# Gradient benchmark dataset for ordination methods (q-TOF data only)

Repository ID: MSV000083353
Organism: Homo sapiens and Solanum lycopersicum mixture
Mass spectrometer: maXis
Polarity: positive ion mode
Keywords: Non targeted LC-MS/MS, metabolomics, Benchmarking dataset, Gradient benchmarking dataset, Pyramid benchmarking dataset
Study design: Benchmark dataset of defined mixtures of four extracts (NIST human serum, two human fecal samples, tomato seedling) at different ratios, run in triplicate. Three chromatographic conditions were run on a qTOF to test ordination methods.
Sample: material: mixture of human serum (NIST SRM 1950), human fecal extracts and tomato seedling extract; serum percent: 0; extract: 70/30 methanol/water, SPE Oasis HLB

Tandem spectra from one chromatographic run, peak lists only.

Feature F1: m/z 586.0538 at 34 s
[325.160,0.04]; [329.949,0.04]; [351.957,0.04]; [393.974,0.05]; [413.974,0.05]; [455.993,0.07]; [475.994,0.18]; [476.995,0.06]; [496.007,0.05]; [558.016,1.00]; [559.012,0.09]; [586.047,0.24]

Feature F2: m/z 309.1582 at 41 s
[129.027,0.25]; [151.039,0.08]; [153.055,0.04]; [169.046,0.07]; [170.071,0.05]; [173.051,0.08]; [181.049,0.86]; [182.052,0.08]; [203.031,0.05]; [214.063,0.04]; [215.031,0.05]; [220.035,0.06]; [225.075,0.69]; [226.078,0.11]; [231.064,0.48]; [232.069,0.06]; [242.059,0.10]; [243.063,0.04]; [259.026,0.05]; [259.060,0.04]; [260.069,0.16]; [261.072,0.08]; [263.072,0.04]; [269.078,0.05]; [271.102,0.04]; [274.047,0.07]; [275.091,1.00]; [276.095,0.17]

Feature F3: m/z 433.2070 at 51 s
[121.046,0.04]; [121.065,0.07]; [136.074,0.05]; [145.088,0.05]; [155.084,0.04]; [157.107,0.04]; [160.090,0.06]; [174.124,0.04]; [186.122,0.04]; [233.136,0.04]; [246.904,0.04]; [293.067,0.04]; [339.218,0.05]; [361.139,0.05]; [431.187,0.06]; [433.204,1.00]

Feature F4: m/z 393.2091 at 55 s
[110.070,0.03]; [120.077,0.03]; [120.975,0.03]; [149.024,0.04]; [153.019,0.09]; [179.032,0.03]; [191.064,0.02]; [197.141,0.03]; [209.042,0.03]; [223.060,0.20]; [224.053,0.03]; [231.112,0.03]; [247.056,0.03]; [259.058,0.03]; [260.960,0.02]; [279.102,0.03]; [303.049,0.04]; [305.157,0.04]; [309.159,0.03]; [319.196,0.03]; [347.188,0.03]; [373.963,0.03]; [393.210,1.00]

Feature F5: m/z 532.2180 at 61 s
[187.088,0.04]; [229.082,0.03]; [231.070,0.06]; [237.086,0.08]; [249.028,0.04]; [261.069,0.04]; [264.051,0.07]; [265.091,0.07]; [275.088,0.23]; [276.099,0.07]; [293.078,0.08]; [319.084,0.04]; [322.076,0.03]; [325.108,0.13]; [342.115,0.08]; [352.091,0.04]; [358.980,0.05]; [386.102,0.04]; [414.123,0.04]; [457.979,0.03]; [458.117,0.05]; [473.046,0.04]; [473.142,1.00]; [474.107,0.08]; [474.149,0.28]; [475.148,0.05]

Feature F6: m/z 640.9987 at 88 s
[108.002,0.04]; [172.968,0.04]; [206.964,0.06]; [290.924,0.04]; [321.016,0.04]; [339.223,0.05]; [366.050,0.04]; [371.963,0.05]; [455.989,0.04]; [518.013,0.08]; [520.012,0.06]; [540.011,0.06]; [562.010,0.05]; [582.026,0.10]; [583.038,0.05]; [602.022,1.00]; [603.024,0.09]; [604.022,0.05]; [637.970,0.07]

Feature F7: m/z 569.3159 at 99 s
[456.007,0.03]; [567.281,0.04]; [569.314,1.00]

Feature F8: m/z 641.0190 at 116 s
[215.136,0.05]; [244.934,0.05]; [270.973,0.04]; [309.954,0.07]; [319.191,0.06]; [456.002,0.08]; [477.992,0.06]; [518.011,0.07]; [537.995,0.04]; [540.004,0.23]; [542.000,0.05]; [582.013,0.17]; [602.022,1.00]; [603.031,0.16]; [604.028,0.06]; [619.965,0.07]; [622.037,0.08]; [637.978,0.05]

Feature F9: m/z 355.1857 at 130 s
[135.080,0.09]; [136.076,0.14]; [137.079,0.07]; [138.055,0.17]; [145.053,0.05]; [148.037,0.07]; [150.084,0.09]; [166.049,0.12]; [177.060,0.07]; [180.062,0.15]; [184.064,0.05]; [192.064,0.06]; [196.097,1.00]; [197.106,0.08]; [198.077,0.14]; [199.087,0.06]; [214.056,0.06]; [242.960,0.05]; [251.114,0.06]; [300.928,0.05]

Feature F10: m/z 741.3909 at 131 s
[283.180,0.01]; [310.182,0.01]; [505.077,0.01]; [622.035,0.01]; [741.387,1.00]

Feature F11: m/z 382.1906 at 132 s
[87.084,0.31]; [99.045,1.00]; [120.081,0.32]; [133.968,0.56]; [190.035,0.39]; [207.050,0.58]; [216.037,0.52]; [233.071,0.49]; [245.097,0.33]; [247.932,0.37]; [271.927,0.41]; [277.096,0.31]; [313.203,0.34]; [319.997,0.31]; [339.220,0.60]; [347.165,0.40]; [375.201,0.32]; [380.109,0.32]; [380.181,0.39]; [382.191,0.51]

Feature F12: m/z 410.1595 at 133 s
[133.068,0.05]; [150.057,0.04]; [226.089,0.03]; [244.083,0.04]; [251.082,0.03]; [254.083,0.07]; [255.081,0.03]; [257.043,0.03]; [260.093,0.03]; [267.086,0.04]; [272.060,0.04]; [272.095,0.21]; [273.098,0.24]; [274.105,0.03]; [283.078,0.03]; [284.089,0.03]; [285.101,0.24]; [286.103,0.04]; [302.099,0.06]; [339.217,0.04]; [340.230,0.05]; [353.152,0.04]; [357.239,0.03]; [374.141,0.18]; [392.149,0.44]; [393.151,0.22]; [394.141,0.03]; [410.159,1.00]

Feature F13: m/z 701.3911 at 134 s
[134.965,0.03]; [322.050,0.02]; [339.218,0.02]; [377.973,0.02]; [436.101,0.02]; [622.019,0.03]; [644.009,0.13]; [698.360,0.03]; [699.378,0.05]; [701.391,1.00]

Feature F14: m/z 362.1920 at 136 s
[91.054,0.17]; [147.118,0.19]; [162.069,0.18]; [201.043,0.18]; [233.071,0.19]; [242.080,0.18]; [315.129,0.18]; [319.195,0.19]; [321.211,0.16]; [337.205,0.35]; [339.217,1.00]

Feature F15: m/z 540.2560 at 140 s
[107.048,0.18]; [108.043,0.05]; [169.137,0.07]; [193.085,0.26]; [195.065,1.00]; [201.092,0.05]; [252.158,0.14]; [331.193,0.05]; [424.975,0.05]; [528.762,0.05]; [540.264,0.10]

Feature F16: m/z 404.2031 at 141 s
[161.004,0.27]; [181.102,0.22]; [183.060,0.26]; [199.096,0.21]; [215.066,0.21]; [223.059,0.54]; [227.118,0.20]; [229.926,0.28]; [231.061,0.25]; [261.127,0.25]; [262.105,0.23]; [301.080,0.20]; [301.753,0.22]; [305.177,0.21]; [337.201,0.32]; [347.170,0.29]; [349.178,0.22]; [375.201,0.24]; [376.211,0.19]; [391.190,0.40]; [393.217,0.33]; [395.939,0.19]; [401.172,0.20]; [404.205,1.00]

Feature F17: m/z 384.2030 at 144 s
[89.113,0.60]; [102.057,0.55]; [109.066,0.73]; [137.023,0.70]; [139.072,0.53]; [143.007,0.52]; [148.082,0.50]; [165.003,0.51]; [173.058,0.51]; [177.114,0.69]; [180.099,0.66]; [181.039,0.50]; [202.087,0.78]; [215.066,0.51]; [227.141,0.73]; [228.101,0.55]; [233.068,1.00]; [235.115,0.55]; [266.097,0.57]; [297.119,0.62]; [331.216,0.55]; [366.174,0.55]; [373.963,0.73]; [381.224,0.74]; [384.205,0.69]

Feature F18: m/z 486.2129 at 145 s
[180.099,0.14]; [189.070,0.05]; [207.074,0.05]; [235.111,0.06]; [261.061,0.05]; [265.089,0.05]; [318.085,0.05]; [321.078,0.05]; [327.095,0.05]; [336.092,0.08]; [353.152,0.05]; [368.129,0.06]; [371.070,0.05]; [383.111,0.10]; [412.118,0.06]; [427.141,1.00]; [428.138,0.29]

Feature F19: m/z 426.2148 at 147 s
[129.105,0.29]; [136.080,0.27]; [180.105,0.92]; [181.105,0.25]; [207.052,0.25]; [209.052,0.28]; [215.142,0.26]; [222.237,0.26]; [251.084,0.25]; [272.081,0.28]; [304.124,0.31]; [311.112,0.30]; [312.163,0.24]; [326.658,0.28]; [330.102,0.31]; [331.170,0.40]; [347.163,0.31]; [375.201,0.38]; [409.181,0.34]; [424.708,0.34]; [426.218,1.00]

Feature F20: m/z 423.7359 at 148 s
[87.044,1.00]; [99.046,0.41]; [141.067,0.48]; [141.959,0.41]; [145.050,0.55]; [155.071,0.42]; [159.087,0.42]; [180.104,0.86]; [182.160,0.39]; [207.052,0.93]; [217.086,0.40]; [233.076,0.50]; [251.083,0.52]; [259.117,0.54]; [261.128,0.44]; [271.055,0.43]; [277.097,0.42]; [283.104,0.43]; [305.160,0.81]; [307.172,0.40]; [322.126,0.56]; [339.220,0.88]; [347.172,0.42]; [349.183,0.92]; [350.193,0.41]; [375.199,0.58]; [391.192,0.79]; [401.190,0.50]

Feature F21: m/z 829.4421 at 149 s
[120.079,0.03]; [155.070,0.03]; [209.076,0.04]; [211.095,0.02]; [211.142,0.02]; [229.077,0.02]; [287.052,0.02]; [337.200,0.02]; [417.100,0.02]; [622.030,0.03]; [644.025,0.02]; [829.442,1.00]

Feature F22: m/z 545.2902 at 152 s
[86.096,0.15]; [87.044,0.10]; [89.061,0.18]; [123.042,0.13]; [133.088,0.24]; [155.071,0.19]; [189.047,0.18]; [217.106,0.26]; [243.123,0.10]; [247.103,0.11]; [263.101,0.14]; [277.093,0.11]; [287.159,0.10]; [288.124,0.11]; [321.118,0.12]; [326.172,0.11]; [349.184,0.12]; [383.059,0.13]; [393.212,0.15]; [435.213,0.11]; [437.236,0.13]; [468.234,0.14]; [518.206,0.10]; [530.174,0.10]; [542.249,0.13]; [542.284,0.20]; [542.780,0.13]; [545.283,1.00]

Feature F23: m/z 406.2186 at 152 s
[96.044,0.56]; [101.058,0.49]; [133.076,0.35]; [135.090,0.40]; [160.075,0.41]; [168.144,0.37]; [180.098,0.59]; [187.136,0.39]; [217.105,0.40]; [227.069,0.39]; [227.119,0.35]; [243.054,0.42]; [301.023,0.37]; [321.205,0.47]; [337.202,1.00]; [339.167,0.36]; [339.222,0.98]; [340.218,0.53]; [343.174,0.36]; [357.235,0.38]; [366.146,0.42]; [391.173,0.35]

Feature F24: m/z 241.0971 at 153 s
[117.057,0.04]; [154.066,0.32]; [155.064,0.08]; [180.068,0.03]; [181.075,1.00]; [182.078,0.16]; [198.063,0.03]; [199.087,0.72]; [200.088,0.13]; [227.088,0.02]

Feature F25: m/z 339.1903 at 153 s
[91.056,0.04]; [101.059,0.02]; [107.042,0.02]; [136.076,0.49]; [137.080,0.09]; [150.058,0.02]; [164.071,1.00]; [165.072,0.10]; [182.082,0.17]; [201.042,0.02]; [215.081,0.02]; [216.111,0.03]; [272.110,0.03]; [314.146,0.02]

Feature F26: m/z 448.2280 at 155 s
[89.060,0.19]; [91.049,0.17]; [166.085,0.30]; [177.104,0.21]; [181.101,0.15]; [190.102,0.25]; [200.139,0.17]; [204.967,0.24]; [249.104,0.17]; [260.124,0.20]; [261.139,0.19]; [275.088,0.17]; [284.034,0.17]; [291.106,0.19]; [305.085,0.24]; [305.152,0.35]; [318.184,0.20]; [365.140,0.19]; [375.198,0.23]; [391.193,0.35]; [419.232,0.18]; [420.227,0.20]; [430.250,0.16]; [431.224,0.24]; [435.223,0.41]; [437.178,0.16]; [445.723,0.23]; [448.233,1.00]

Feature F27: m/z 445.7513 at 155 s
[89.062,0.37]; [138.092,0.37]; [151.036,0.52]; [152.075,0.50]; [163.027,0.37]; [177.114,0.74]; [185.091,0.66]; [185.136,0.42]; [211.113,0.42]; [232.082,0.34]; [233.067,1.00]; [251.084,0.36]; [265.106,0.47]; [274.125,0.35]; [277.097,0.36]; [287.148,0.38]; [305.156,0.53]; [331.170,0.56]; [347.164,0.54]; [349.192,0.35]; [391.203,0.66]; [430.232,0.36]; [435.218,0.54]; [437.236,0.54]; [444.177,0.39]

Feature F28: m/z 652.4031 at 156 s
[147.118,0.04]; [156.104,0.04]; [159.091,0.05]; [161.134,0.06]; [162.136,0.05]; [164.107,0.04]; [165.089,0.11]; [215.188,0.05]; [255.096,0.05]; [255.209,0.38]; [256.213,0.05]; [257.218,0.05]; [375.169,0.04]; [412.321,0.06]; [435.275,0.17]; [545.341,0.18]; [546.354,0.08]; [574.376,0.16]; [575.377,0.06]; [592.384,1.00]; [593.291,0.07]; [593.386,0.28]; [594.408,0.06]; [602.024,0.04]; [622.034,0.06]; [634.402,0.16]; [635.406,0.06]; [652.409,0.43]

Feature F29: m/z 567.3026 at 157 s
[83.051,0.07]; [111.046,0.07]; [120.079,0.14]; [121.068,0.16]; [133.084,0.20]; [155.074,0.11]; [161.136,0.15]; [177.113,0.08]; [188.107,0.08]; [207.060,0.08]; [217.109,0.20]; [233.075,0.07]; [243.117,0.08]; [305.158,0.19]; [349.182,0.16]; [375.197,0.07]; [393.210,0.14]; [437.227,0.10]; [457.704,0.07]; [459.219,0.09]; [497.241,0.07]; [526.756,0.10]; [535.766,0.09]; [536.766,0.10]; [564.291,0.11]; [564.799,0.15]; [565.302,0.17]; [567.303,1.00]

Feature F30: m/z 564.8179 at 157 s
[89.058,0.62]; [111.042,0.38]; [120.084,0.49]; [129.100,0.38]; [130.063,0.40]; [133.085,0.54]; [199.096,0.40]; [207.054,0.43]; [217.106,0.59]; [233.066,0.36]; [243.122,0.57]; [251.082,0.37]; [261.121,0.36]; [277.096,0.37]; [305.118,0.43]; [305.152,0.65]; [321.119,0.36]; [365.099,0.34]; [393.106,0.34]; [393.212,0.68]; [437.229,0.76]; [457.206,0.43]; [477.247,0.43]; [481.263,0.45]; [489.242,0.42]; [491.369,0.39]; [522.263,0.40]; [535.763,1.00]

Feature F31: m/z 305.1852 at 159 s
[95.084,0.04]; [96.044,0.03]; [96.092,0.04]; [108.080,0.04]; [110.098,0.04]; [120.081,0.07]; [121.087,0.04]; [124.074,0.13]; [138.091,0.20]; [139.094,0.04]; [145.101,0.04]; [162.092,0.05]; [166.085,0.12]; [168.100,0.04]; [180.102,1.00]; [181.107,0.13]; [200.139,0.04]; [201.117,0.04]; [203.112,0.04]; [217.132,0.05]; [232.138,0.04]; [244.110,0.03]; [245.047,0.03]; [245.167,0.13]; [246.169,0.04]; [255.214,0.04]; [259.083,0.06]; [262.119,0.04]

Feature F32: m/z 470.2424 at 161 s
[122.056,0.11]; [129.104,0.15]; [146.056,0.20]; [152.057,0.12]; [164.059,0.24]; [215.070,0.24]; [221.118,0.15]; [229.079,0.14]; [247.095,0.14]; [251.081,0.15]; [253.081,0.11]; [274.134,0.12]; [291.131,0.11]; [305.158,0.29]; [321.122,0.13]; [331.177,0.13]; [337.199,0.13]; [363.033,0.13]; [364.136,0.11]; [371.017,0.12]; [394.206,0.17]; [435.207,0.17]; [463.254,0.12]; [470.238,1.00]

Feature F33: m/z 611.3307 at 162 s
[166.088,0.19]; [177.058,0.07]; [209.066,0.07]; [217.102,0.07]; [219.108,0.07]; [239.092,0.08]; [261.132,0.08]; [303.172,0.07]; [343.163,0.35]; [344.171,0.46]; [345.181,1.00]; [346.180,0.18]; [349.181,0.09]; [393.209,0.09]; [430.133,0.07]; [466.230,0.07]; [468.246,0.20]; [470.264,0.86]; [471.271,0.22]; [472.274,0.07]; [486.259,0.88]; [487.265,0.10]; [547.174,0.07]; [565.281,0.07]; [608.815,0.07]; [609.288,0.08]; [609.333,0.08]; [611.338,1.00]

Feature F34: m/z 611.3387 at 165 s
[111.047,0.04]; [133.085,0.06]; [142.087,0.03]; [166.087,0.07]; [180.104,0.07]; [217.106,0.03]; [243.123,0.03]; [261.133,0.03]; [287.154,0.03]; [303.168,0.03]; [319.161,0.03]; [343.161,0.04]; [344.179,0.04]; [345.181,0.79]; [346.183,0.20]; [347.182,0.03]; [349.184,0.04]; [393.208,0.04]; [437.241,0.03]; [470.265,0.91]; [471.265,0.27]; [472.273,0.05]; [481.258,0.04]; [486.261,0.61]; [487.262,0.18]; [608.304,0.04]; [608.819,0.07]; [611.339,1.00]

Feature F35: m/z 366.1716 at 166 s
[132.071,0.05]; [137.057,0.07]; [177.096,0.06]; [183.115,0.06]; [216.098,0.29]; [228.100,0.85]; [229.108,0.18]; [240.099,0.20]; [241.079,0.10]; [241.104,0.13]; [258.105,0.09]; [337.204,0.06]; [339.221,0.05]; [341.227,0.06]; [346.149,0.05]; [348.160,1.00]; [349.163,0.33]; [366.169,0.67]

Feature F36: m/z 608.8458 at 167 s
[89.058,0.14]; [111.041,0.10]; [129.098,0.12]; [133.086,0.35]; [137.063,0.15]; [142.094,0.13]; [177.110,0.17]; [197.123,0.11]; [199.094,0.22]; [217.104,0.17]; [243.119,0.14]; [251.084,0.10]; [253.171,0.10]; [261.130,0.22]; [305.157,0.31]; [345.182,0.69]; [393.210,0.27]; [437.239,0.57]; [438.236,0.19]; [470.266,1.00]; [471.272,0.17]; [481.265,0.29]; [484.236,0.11]; [486.181,0.13]; [486.255,0.54]; [487.254,0.10]; [525.278,0.22]; [569.308,0.11]

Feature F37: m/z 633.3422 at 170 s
[120.082,0.04]; [133.085,0.09]; [155.072,0.07]; [177.110,0.04]; [216.076,0.04]; [217.100,0.06]; [239.149,0.05]; [261.136,0.07]; [271.153,0.04]; [277.109,0.04]; [295.113,0.04]; [305.157,0.05]; [331.175,0.05]; [343.166,0.35]; [344.172,1.00]; [349.182,0.09]; [393.212,0.13]; [394.209,0.04]; [437.231,0.05]; [469.254,0.09]; [481.276,0.07]; [512.238,0.12]; [608.323,0.04]; [609.334,0.04]; [630.331,0.14]; [630.835,0.14]; [631.333,0.07]; [633.338,0.92]

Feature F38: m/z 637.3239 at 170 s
[271.141,0.02]; [343.164,0.34]; [344.172,1.00]; [345.175,0.22]; [346.178,0.03]; [468.250,0.02]; [469.257,0.15]; [470.259,0.05]; [512.238,0.13]; [513.236,0.03]; [633.842,0.02]; [637.322,0.23]

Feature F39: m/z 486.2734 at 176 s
[120.079,0.08]; [161.091,0.05]; [180.101,0.10]; [182.097,0.06]; [187.119,0.06]; [196.105,0.10]; [197.135,0.04]; [249.154,0.06]; [255.120,0.04]; [288.164,0.06]; [293.101,0.04]; [294.111,0.07]; [301.169,0.05]; [321.149,0.07]; [338.173,0.04]; [339.222,0.04]; [343.174,0.11]; [360.173,0.05]; [361.186,1.00]; [362.192,0.17]; [376.128,0.04]; [386.907,0.04]; [486.272,0.21]

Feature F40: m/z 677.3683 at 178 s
[113.059,0.03]; [133.084,0.11]; [137.059,0.05]; [144.080,0.03]; [177.113,0.06]; [199.181,0.03]; [217.102,0.04]; [261.132,0.09]; [281.109,0.03]; [305.154,0.09]; [306.165,0.04]; [349.179,0.08]; [382.052,0.04]; [393.209,0.07]; [394.222,0.05]; [437.236,0.07]; [438.242,0.04]; [481.258,0.11]; [482.266,0.03]; [569.313,0.05]; [602.026,0.04]; [635.335,0.03]; [653.329,0.04]; [661.232,0.03]; [674.361,0.16]; [674.878,0.11]; [675.349,0.07]; [677.367,1.00]

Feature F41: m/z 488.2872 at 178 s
[110.071,0.05]; [120.081,0.02]; [168.102,0.02]; [178.098,0.26]; [179.102,0.06]; [180.104,0.03]; [184.109,0.09]; [196.107,1.00]; [197.112,0.10]; [488.286,0.12]

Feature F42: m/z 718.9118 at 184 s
[89.059,0.38]; [108.057,0.26]; [133.084,0.82]; [137.064,0.31]; [139.037,0.25]; [155.068,0.40]; [177.114,0.24]; [180.091,0.34]; [197.080,0.29]; [207.057,0.28]; [217.103,0.35]; [260.145,0.23]; [261.128,0.77]; [283.978,0.23]; [305.158,0.82]; [327.200,0.29]; [349.179,0.62]; [371.226,0.33]; [375.202,0.25]; [393.215,1.00]; [405.018,0.55]; [423.148,0.36]; [430.672,0.25]; [437.237,0.85]; [481.268,0.92]; [525.293,0.70]; [569.306,0.41]; [700.248,0.23]

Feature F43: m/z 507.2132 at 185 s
[130.062,0.07]; [133.065,0.17]; [139.082,0.06]; [155.040,0.08]; [158.097,1.00]; [159.097,0.13]; [163.019,0.08]; [165.054,0.61]; [170.091,0.07]; [188.068,0.24]; [189.073,0.09]; [214.087,0.46]; [215.083,0.09]; [231.113,0.53]; [237.093,0.07]; [251.101,0.07]; [259.018,0.06]; [262.099,0.07]; [277.077,0.08]; [285.115,0.36]; [286.112,0.07]; [303.125,0.16]; [309.087,0.06]; [321.133,0.07]; [335.055,0.10]; [353.070,0.10]; [354.073,0.07]; [371.073,0.17]

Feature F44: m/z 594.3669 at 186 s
[85.085,0.07]; [126.091,0.09]; [149.060,0.06]; [177.103,0.09]; [179.116,0.07]; [188.142,0.06]; [197.059,0.07]; [231.145,0.08]; [241.091,0.06]; [295.141,0.07]; [298.113,0.09]; [303.168,0.15]; [342.181,0.07]; [344.197,0.90]; [345.204,0.09]; [363.109,0.06]; [411.109,0.07]; [431.109,0.08]; [469.281,0.88]; [470.279,0.41]; [487.137,0.09]; [518.142,0.06]; [533.108,0.06]; [533.184,1.00]; [534.188,0.44]; [592.242,0.06]; [592.275,0.08]; [594.365,0.64]

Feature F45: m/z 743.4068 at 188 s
[89.054,0.06]; [133.084,0.26]; [175.095,0.06]; [177.110,0.10]; [180.105,0.08]; [221.141,0.05]; [261.133,0.08]; [276.121,0.05]; [305.162,0.10]; [349.178,0.11]; [377.125,0.06]; [393.215,0.11]; [437.236,0.13]; [438.257,0.07]; [481.258,0.06]; [482.261,0.09]; [516.111,0.06]; [525.292,0.12]; [569.314,0.10]; [570.322,0.08]; [613.341,0.08]; [698.364,0.06]; [740.394,0.17]; [740.897,0.16]; [741.261,0.05]; [741.396,0.10]; [741.895,0.07]; [743.406,1.00]

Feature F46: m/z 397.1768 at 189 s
[107.049,0.50]; [115.960,0.38]; [130.061,0.29]; [133.060,0.35]; [134.061,0.32]; [144.045,0.40]; [146.060,0.70]; [147.067,1.00]; [148.073,0.72]; [160.074,0.36]; [161.096,0.73]; [165.088,0.67]; [174.060,0.32]; [175.068,0.45]; [176.103,0.36]; [188.105,0.65]; [189.093,0.56]; [194.114,0.58]; [203.062,0.39]; [204.066,0.38]; [204.104,0.55]; [205.086,0.46]; [205.103,0.43]; [206.121,0.60]; [232.095,0.75]; [258.101,0.28]; [259.084,0.29]; [273.158,0.89]

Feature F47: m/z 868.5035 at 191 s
[86.095,0.02]; [123.046,0.01]; [136.048,0.01]; [157.131,0.01]; [181.105,0.01]; [201.119,0.02]; [231.120,0.01]; [235.132,0.01]; [260.141,0.01]; [296.167,0.01]; [377.148,0.02]; [424.154,0.01]; [430.333,0.02]; [447.229,0.01]; [523.201,0.01]; [622.029,0.01]; [697.441,0.02]; [700.674,0.01]; [868.505,1.00]

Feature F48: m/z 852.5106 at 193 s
[229.044,0.01]; [850.500,0.01]; [852.510,1.00]

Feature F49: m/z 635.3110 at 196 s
[123.112,0.04]; [126.089,0.04]; [139.038,0.06]; [143.119,0.05]; [155.073,0.04]; [163.058,0.04]; [180.100,0.06]; [187.090,0.04]; [196.096,0.06]; [226.088,0.05]; [296.114,0.05]; [313.093,0.06]; [313.120,0.05]; [343.124,0.16]; [344.133,0.08]; [350.133,0.04]; [485.671,0.04]; [502.153,0.04]; [510.225,1.00]; [511.224,0.43]; [512.238,0.06]; [585.626,0.04]; [587.753,0.04]; [633.322,0.07]

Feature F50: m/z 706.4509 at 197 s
[136.079,0.02]; [175.097,0.02]; [180.101,0.02]; [188.102,0.02]; [243.100,0.03]; [260.133,0.02]; [263.055,0.02]; [331.093,0.02]; [357.107,0.02]; [377.227,0.02]; [388.212,0.02]; [432.193,0.03]; [461.034,0.02]; [475.105,0.02]; [569.185,0.02]; [622.036,0.02]; [644.006,0.03]; [687.294,0.03]; [706.452,1.00]

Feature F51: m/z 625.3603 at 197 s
[344.172,0.04]; [393.971,0.04]; [455.986,0.03]; [468.249,0.09]; [469.254,0.03]; [475.993,0.03]; [477.989,0.05]; [540.005,0.14]; [541.007,0.04]; [558.016,0.05]; [593.332,0.05]; [594.334,0.02]; [622.028,1.00]; [623.032,0.30]
